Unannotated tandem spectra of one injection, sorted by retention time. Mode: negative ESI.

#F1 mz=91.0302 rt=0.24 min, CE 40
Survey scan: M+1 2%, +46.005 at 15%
strong (>30%): 50.0038 91.0302
medium (5-30%): 62.8805

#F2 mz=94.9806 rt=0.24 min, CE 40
strong (>30%): 76.9701 94.9807
medium (5-30%): 68.0147

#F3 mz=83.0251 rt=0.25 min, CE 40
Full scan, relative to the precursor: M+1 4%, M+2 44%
strong (>30%): 83.0250
medium (5-30%): 61.6676

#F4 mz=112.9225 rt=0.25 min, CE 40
strong (>30%): 68.9958
medium (5-30%): 112.9225

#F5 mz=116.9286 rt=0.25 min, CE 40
strong (>30%): 90.0098
medium (5-30%): 59.0179 66.0102 74.0247 100.9263

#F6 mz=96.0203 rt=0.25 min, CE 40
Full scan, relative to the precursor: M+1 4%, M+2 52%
strong (>30%): 96.0203
medium (5-30%): 68.0143 83.4119

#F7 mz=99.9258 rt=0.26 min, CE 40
strong (>30%): 99.9259
medium (5-30%): 63.5232 72.9928

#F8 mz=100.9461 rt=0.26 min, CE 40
strong (>30%): 100.9463
medium (5-30%): 61.3555

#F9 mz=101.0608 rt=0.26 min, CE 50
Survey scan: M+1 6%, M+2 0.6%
strong (>30%): 101.0609
medium (5-30%): 59.0142

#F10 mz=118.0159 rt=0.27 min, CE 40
strong (>30%): 90.0098 118.0159
medium (5-30%): 66.0099 74.0249 100.9257
weak (<5%): 67.9010 94.9336

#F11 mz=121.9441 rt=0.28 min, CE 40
strong (>30%): 61.9884
weak (<5%): 57.0561 67.0177 67.8919

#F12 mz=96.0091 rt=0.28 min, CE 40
strong (>30%): 96.0092
medium (5-30%): 75.7750 84.5347

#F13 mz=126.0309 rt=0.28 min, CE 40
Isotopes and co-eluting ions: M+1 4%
strong (>30%): 126.0313
medium (5-30%): 51.2374 62.4310

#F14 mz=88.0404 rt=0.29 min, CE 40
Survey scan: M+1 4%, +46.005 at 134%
strong (>30%): 88.0405
medium (5-30%): 73.3148
weak (<5%): 67.3512

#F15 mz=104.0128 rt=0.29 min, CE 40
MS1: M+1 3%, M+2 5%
strong (>30%): 104.0130
medium (5-30%): 59.5774 61.9886 65.4849 97.7712
weak (<5%): 72.1469

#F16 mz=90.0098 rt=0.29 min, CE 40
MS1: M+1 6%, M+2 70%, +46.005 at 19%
strong (>30%): 90.0099
medium (5-30%): 56.3675 59.6617 73.2748 85.9152

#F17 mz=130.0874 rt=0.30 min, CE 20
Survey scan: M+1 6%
strong (>30%): 130.0874
medium (5-30%): 61.9884
weak (<5%): 62.8118 66.7212 66.7295 78.5693 122.3586

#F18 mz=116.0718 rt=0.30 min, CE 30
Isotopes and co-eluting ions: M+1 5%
strong (>30%): 116.0719
medium (5-30%): 99.9261

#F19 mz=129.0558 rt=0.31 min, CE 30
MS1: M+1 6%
strong (>30%): 54.4876 64.2248 129.0559
medium (5-30%): 50.7977 63.0956 76.1696

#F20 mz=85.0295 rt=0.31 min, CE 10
strong (>30%): 85.0295
medium (5-30%): 57.9935 64.9638

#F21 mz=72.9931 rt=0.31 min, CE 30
strong (>30%): 73.0296
medium (5-30%): 72.9932

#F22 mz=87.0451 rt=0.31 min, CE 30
strong (>30%): 87.0450
medium (5-30%): 59.9347

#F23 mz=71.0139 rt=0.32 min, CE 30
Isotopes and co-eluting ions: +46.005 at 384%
strong (>30%): 71.0138
medium (5-30%): 59.0469 67.4102

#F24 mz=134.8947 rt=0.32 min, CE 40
strong (>30%): 66.0098 93.0207 108.0317 134.8947
medium (5-30%): 92.0256 108.0400 112.1098 127.0221

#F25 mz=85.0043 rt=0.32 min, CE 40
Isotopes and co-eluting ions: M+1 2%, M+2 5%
strong (>30%): 54.9151 74.9444

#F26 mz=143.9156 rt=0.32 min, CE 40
strong (>30%): 61.9884 99.9258

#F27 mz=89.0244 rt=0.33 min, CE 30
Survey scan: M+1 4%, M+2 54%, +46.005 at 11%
strong (>30%): 89.0244
medium (5-30%): 53.3447
weak (<5%): 50.0315

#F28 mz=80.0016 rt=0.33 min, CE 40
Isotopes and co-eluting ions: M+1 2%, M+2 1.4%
strong (>30%): 80.0017
weak (<5%): 53.2541 55.5210

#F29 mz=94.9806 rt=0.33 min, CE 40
strong (>30%): 76.9700 94.9806

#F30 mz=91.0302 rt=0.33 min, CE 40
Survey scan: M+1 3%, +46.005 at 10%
strong (>30%): 74.9908 91.0303
medium (5-30%): 50.0036 59.9674

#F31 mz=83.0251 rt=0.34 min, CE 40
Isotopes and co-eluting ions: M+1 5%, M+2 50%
strong (>30%): 83.0252
medium (5-30%): 61.6351 64.9999

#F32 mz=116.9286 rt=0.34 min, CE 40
strong (>30%): 66.0097 74.0249 90.0097 100.9261

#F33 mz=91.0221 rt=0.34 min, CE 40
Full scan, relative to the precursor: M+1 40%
strong (>30%): 74.9909 91.0223
medium (5-30%): 50.0037
weak (<5%): 59.9675

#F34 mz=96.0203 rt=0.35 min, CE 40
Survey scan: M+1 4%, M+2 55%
strong (>30%): 96.0204
medium (5-30%): 68.0146

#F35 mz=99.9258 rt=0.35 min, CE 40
strong (>30%): 99.9258
medium (5-30%): 57.7591 64.9834

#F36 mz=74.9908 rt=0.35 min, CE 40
strong (>30%): 59.9674 74.9909
medium (5-30%): 61.9857

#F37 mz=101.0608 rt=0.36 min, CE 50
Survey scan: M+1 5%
strong (>30%): 101.0609
medium (5-30%): 59.0137
weak (<5%): 88.9998

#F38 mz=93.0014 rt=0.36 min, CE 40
strong (>30%): 65.0146 66.0098
medium (5-30%): 64.0067 65.9986 76.9878
weak (<5%): 55.9384

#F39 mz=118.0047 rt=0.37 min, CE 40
strong (>30%): 74.0248 90.0096 100.9261 118.0047

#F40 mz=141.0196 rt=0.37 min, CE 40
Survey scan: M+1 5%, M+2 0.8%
strong (>30%): 59.0139

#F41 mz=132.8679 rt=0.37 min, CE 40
strong (>30%): 132.8680
medium (5-30%): 128.0590

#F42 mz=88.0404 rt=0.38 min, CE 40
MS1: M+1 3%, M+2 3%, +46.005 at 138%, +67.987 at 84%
strong (>30%): 88.0404
medium (5-30%): 77.9468

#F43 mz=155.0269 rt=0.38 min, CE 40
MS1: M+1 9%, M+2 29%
strong (>30%): 155.0269
weak (<5%): 111.0007 119.0500

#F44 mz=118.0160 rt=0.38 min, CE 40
strong (>30%): 90.0098 118.0157
medium (5-30%): 65.0143 66.0102 74.0249 77.0147 100.9261
weak (<5%): 101.0739

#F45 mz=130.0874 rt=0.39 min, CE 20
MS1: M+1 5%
strong (>30%): 130.0874
weak (<5%): 86.0254

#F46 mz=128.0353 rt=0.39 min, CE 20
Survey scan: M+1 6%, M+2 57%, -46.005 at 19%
strong (>30%): 128.0353
medium (5-30%): 99.9941

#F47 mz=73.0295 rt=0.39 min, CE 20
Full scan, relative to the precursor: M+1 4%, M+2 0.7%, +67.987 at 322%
strong (>30%): 57.9935

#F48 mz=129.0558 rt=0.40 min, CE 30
strong (>30%): 128.9925 129.0556 129.0920
medium (5-30%): 128.9019

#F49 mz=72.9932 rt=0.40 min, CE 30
strong (>30%): 73.0295
medium (5-30%): 72.9933

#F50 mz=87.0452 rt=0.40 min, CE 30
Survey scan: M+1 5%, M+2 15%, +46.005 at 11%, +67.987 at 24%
strong (>30%): 87.0452
medium (5-30%): 51.5447 57.8452 81.4180 83.4437 85.2898

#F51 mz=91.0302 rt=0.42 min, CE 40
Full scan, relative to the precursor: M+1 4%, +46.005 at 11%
strong (>30%): 50.0035 74.9907 91.0299
medium (5-30%): 55.0738

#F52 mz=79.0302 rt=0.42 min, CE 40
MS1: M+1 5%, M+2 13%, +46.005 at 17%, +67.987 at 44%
strong (>30%): 64.0068 79.0302
medium (5-30%): 51.7060 54.6788 54.7835 55.5909 56.4641 59.8597 71.5704

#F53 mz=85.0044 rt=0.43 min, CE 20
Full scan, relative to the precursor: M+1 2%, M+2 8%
strong (>30%): 51.4020 66.1555 67.8747

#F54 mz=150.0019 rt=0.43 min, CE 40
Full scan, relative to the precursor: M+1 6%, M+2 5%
strong (>30%): 150.0018
medium (5-30%): 136.0161
weak (<5%): 52.8255 65.5748

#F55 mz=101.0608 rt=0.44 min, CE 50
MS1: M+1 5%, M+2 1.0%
strong (>30%): 101.0609
medium (5-30%): 57.0352 75.3116

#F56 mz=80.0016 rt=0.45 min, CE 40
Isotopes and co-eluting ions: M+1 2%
strong (>30%): 80.0016
weak (<5%): 54.8876 55.4178

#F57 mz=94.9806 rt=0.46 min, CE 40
strong (>30%): 76.9700 94.9807
medium (5-30%): 73.8892

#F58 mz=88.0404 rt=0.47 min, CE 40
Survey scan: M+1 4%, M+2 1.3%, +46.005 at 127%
strong (>30%): 88.0405
weak (<5%): 52.1504 58.0715 62.5600 84.7797

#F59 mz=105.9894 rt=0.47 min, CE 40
strong (>30%): 59.9967 65.0147
medium (5-30%): 75.0114

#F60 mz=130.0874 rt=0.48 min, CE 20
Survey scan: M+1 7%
strong (>30%): 130.0875
weak (<5%): 76.0725

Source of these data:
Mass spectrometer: Thermo Orbitrap Exploris 120
Sample: run type: pooled QC; chromatography: HILIC; Atlantis Premier BEH Z-HILIC Column (2.1 × 100 mm, 1.7 μm); material: Tumor cells
Title: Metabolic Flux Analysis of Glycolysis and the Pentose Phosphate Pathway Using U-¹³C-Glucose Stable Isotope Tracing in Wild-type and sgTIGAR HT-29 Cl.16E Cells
